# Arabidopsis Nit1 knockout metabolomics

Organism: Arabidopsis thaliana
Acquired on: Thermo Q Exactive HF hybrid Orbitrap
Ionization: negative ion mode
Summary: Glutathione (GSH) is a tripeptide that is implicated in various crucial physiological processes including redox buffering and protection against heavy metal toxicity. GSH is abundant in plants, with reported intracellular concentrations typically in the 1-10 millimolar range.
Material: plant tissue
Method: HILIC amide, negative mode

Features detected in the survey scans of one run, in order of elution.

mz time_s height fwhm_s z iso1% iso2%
169.040 59 2.2e6 2 1 10 -
132.056 59 1.4e6 2 1 6 -
257.819 59 1.1e6 6 - - -
255.822 59 1.1e6 6 - - -
339.200 59 6.0e5 2 1 20 -
187.860 59 4.8e5 6 - - -
105.045 59 3.8e5 2 - - -
259.816 59 3.6e5 7 - - -
134.035 59 3.5e5 1 - - -
297.244 59 3.3e5 3 1 18 -
189.857 59 3.3e5 5 - - -
171.067 59 3.2e5 3 - - -
169.833 59 2.8e5 10 - - -
123.019 59 2.6e5 2 - - -
157.051 59 5.5e5 4 - - -
131.035 59 3.2e5 2 - - -
159.056 59 2.6e5 2 - - -
223.097 59 2.3e5 2 - - -
171.030 59 2.2e5 2 - - -
152.028 60 3.3e6 2 1 7 4
66.008 60 3.1e6 2 - - -
120.056 60 1.9e6 2 1 5 -
211.087 60 1.0e6 2 1 16 -
185.017 60 8.3e5 2 - - -
321.211 60 6.8e5 2 - - -
159.067 60 6.1e5 2 - - -
257.093 60 5.1e5 2 - - -
125.017 60 4.3e5 2 - - -
145.051 60 3.7e5 3 - - -
226.851 60 3.1e5 2 - - -
92.049 60 3.1e5 2 - - -
134.071 60 3.0e5 2 - - -
94.029 60 2.9e5 3 - - -
228.848 60 2.8e5 2 - - -
163.907 60 2.7e5 2 - - -
291.070 60 2.3e5 2 - - -
307.195 60 2.3e6 2 1 14 4
134.035 60 1.7e6 2 1 7 -
116.024 60 1.4e6 2 - - -
351.221 60 1.2e6 2 1 17 -
113.017 60 7.4e5 2 - - -
267.124 60 5.1e5 2 - - -
239.092 60 4.3e5 2 - - -
123.055 60 4.1e5 3 - - -
82.029 60 3.6e5 4 - - -
161.046 60 3.2e5 2 - - -
115.003 60 3.2e5 3 - - -
169.051 60 2.8e5 3 - - -
143.035 60 2.6e5 4 - - -
211.097 60 2.4e5 2 - - -
133.040 60 2.3e5 7 - - -
138.012 61 2.2e6 2 1 6 -
162.041 61 1.8e6 2 - - -
152.034 61 7.4e5 2 - - -
148.051 61 6.9e5 3 1 7 -
151.112 61 3.2e5 2 - - -
195.102 61 2.8e5 2 - - -
146.035 61 2.6e5 5 - - -
97.003 61 2.2e5 2 - - -
181.050 61 2.9e6 2 1 9 -
337.206 61 2.2e6 2 1 17 -
91.002 61 1.7e6 7 - - -
135.019 61 5.6e5 2 - - -
131.001 61 2.9e5 2 - - -
226.108 61 2.9e5 2 - - -
287.223 61 2.4e5 2 - - -
109.040 62 3.8e6 2 1 5 -
197.807 62 2.3e6 5 - - -
134.035 62 1.3e6 2 1 10 -
199.805 62 1.2e6 5 - - -
279.164 62 9.4e5 2 1 11 -
161.043 62 8.4e5 2 - - -
92.024 62 6.5e5 2 - - -
120.019 62 6.0e5 3 1 9 -
108.019 62 5.9e5 2 - - -
268.943 62 3.2e5 2 - - -
80.024 62 2.9e5 1 - - -
323.190 62 2.8e5 2 - - -
201.802 62 2.6e5 5 - - -
457.318 62 2.5e5 2 - - -
106.040 62 3.9e6 2 1 6 -
122.035 62 3.6e6 2 1 5 -
95.024 62 3.5e6 2 1 5 -
184.051 62 2.9e6 2 1 12 -
428.092 62 1.3e6 2 1 22 -
399.218 62 8.1e5 2 1 23 -
157.040 62 5.6e5 2 - - -
206.996 62 5.1e5 2 - - -
69.008 62 3.7e5 2 - - -
81.008 62 2.7e5 2 - - -
445.223 62 2.5e5 2 1 27 -
155.873 62 2.3e5 1 - - -
183.004 62 2.3e5 1 - - -
309.174 63 1.2e6 2 1 13 71
98.024 63 8.8e5 2 - - -
241.823 63 6.2e5 1 - - -
221.045 63 6.1e5 2 - - -
243.820 63 4.5e5 1 - - -
156.031 63 2.5e5 2 - - -
92.024 63 1.4e6 1 1 5 -
395.248 63 8.2e5 2 1 23 -
145.051 63 3.8e5 2 - - -
350.126 63 2.3e5 2 - - -
121.028 63 2.7e6 2 1 5 -
224.093 63 1.0e6 2 - - -
174.055 63 2.6e5 3 - - -
135.044 63 2.3e5 2 - - -
295.159 64 2.5e6 2 1 13 11
381.232 64 9.8e5 2 1 19 -
158.924 64 1.3e6 2 - - -
138.940 64 1.1e6 3 - - -
158.900 64 8.9e5 3 1 5 5
285.841 64 6.0e5 3 - - -
200.881 64 5.5e5 4 - - -
155.906 64 3.8e5 3 - - -
227.865 64 3.7e5 3 - - -
201.876 64 3.4e5 4 1 15 -
393.077 64 3.2e5 2 1 16 -
154.914 64 2.9e5 3 - - -
244.909 64 2.4e5 3 - - -
178.880 65 2.6e6 5 1 2 41
68.013 65 6.2e5 3 - - -
162.982 65 4.9e5 2 - - -
169.013 65 4.3e5 2 - - -
118.991 65 4.2e5 2 - - -
142.952 65 2.2e5 4 - - -
440.066 65 2.0e6 2 1 20 -
191.049 65 1.1e6 2 - - -
184.051 65 8.4e5 3 - - -
353.201 65 7.2e5 2 1 18 -
231.051 65 6.9e5 3 1 12 -
439.274 65 4.4e5 2 1 23 -
147.048 65 4.1e5 2 - - -
97.040 65 2.4e5 2 - - -
264.830 66 2.4e6 2 - - -
241.823 66 1.1e6 2 - - -
206.854 66 1.0e6 5 - - -
266.827 66 9.9e5 2 - - -
243.820 66 6.9e5 2 - - -
208.851 66 3.7e5 5 - - -
337.093 66 3.1e5 3 1 18 -
444.079 66 2.6e5 2 1 19 -
299.034 66 2.3e5 2 - - -
235.055 66 2.2e5 2 - - -
339.265 66 2.7e6 2 1 21 7
107.024 66 2.5e6 2 1 6 4
339.185 66 2.4e6 2 1 17 -
425.258 66 7.6e5 2 - - -
402.261 66 4.9e5 2 - - -
301.835 66 2.7e5 2 - - -
375.242 66 2.5e5 2 - - -
411.057 67 8.3e5 3 1 17 -
183.848 67 6.7e5 4 - - -
218.817 67 6.1e5 3 - - -
220.814 67 6.0e5 3 - - -
278.829 67 5.1e5 3 - - -
185.845 67 4.3e5 4 - - -
176.874 67 3.6e5 3 - - -
280.826 67 3.4e5 3 - - -
152.017 67 2.7e5 2 - - -
98.024 67 1.5e6 3 1 4 -
68.013 67 8.2e5 3 - - -
146.965 67 3.8e5 4 - - -
73.028 67 3.0e5 2 - - -
483.300 67 2.9e5 2 - - -
164.011 67 2.7e5 2 - - -
211.061 67 2.5e5 2 - - -
119.946 67 2.4e5 5 - - -
313.239 67 2.3e5 2 - - -
267.160 67 2.1e5 2 - - -
106.040 68 1.3e6 2 1 5 18
120.056 68 1.0e6 2 - - -
290.042 68 7.6e5 2 1 14 -
255.822 68 4.9e5 3 - - -
257.819 68 4.8e5 3 - - -
397.227 68 4.5e5 2 - - -
469.285 68 3.2e5 2 - - -
187.860 68 2.8e5 3 - - -
112.987 68 1.2e6 2 - - -
92.024 68 5.3e5 2 - - -
133.013 68 2.6e5 10 - - -
84.008 69 3.7e6 3 1 4 -
72.992 69 1.6e6 2 1 8 -
383.211 69 1.3e6 2 1 18 -
146.996 69 7.5e5 2 - - -
174.015 69 3.1e5 2 - - -
285.207 69 2.4e5 2 - - -
148.993 69 2.2e5 2 - - -
197.807 69 1.6e6 7 - - -
145.013 69 1.3e6 2 1 6 -
195.810 69 1.2e6 7 1 4 -
199.805 69 7.4e5 7 - - -
75.007 69 5.3e5 1 - - -
371.244 69 3.4e5 2 - - -
221.082 69 3.1e5 2 - - -
302.130 69 2.6e5 2 - - -
241.012 69 2.2e5 2 - - -
259.003 70 3.1e6 3 1 8 5
99.008 70 2.9e6 2 1 4 -
164.899 70 2.8e6 2 - - -
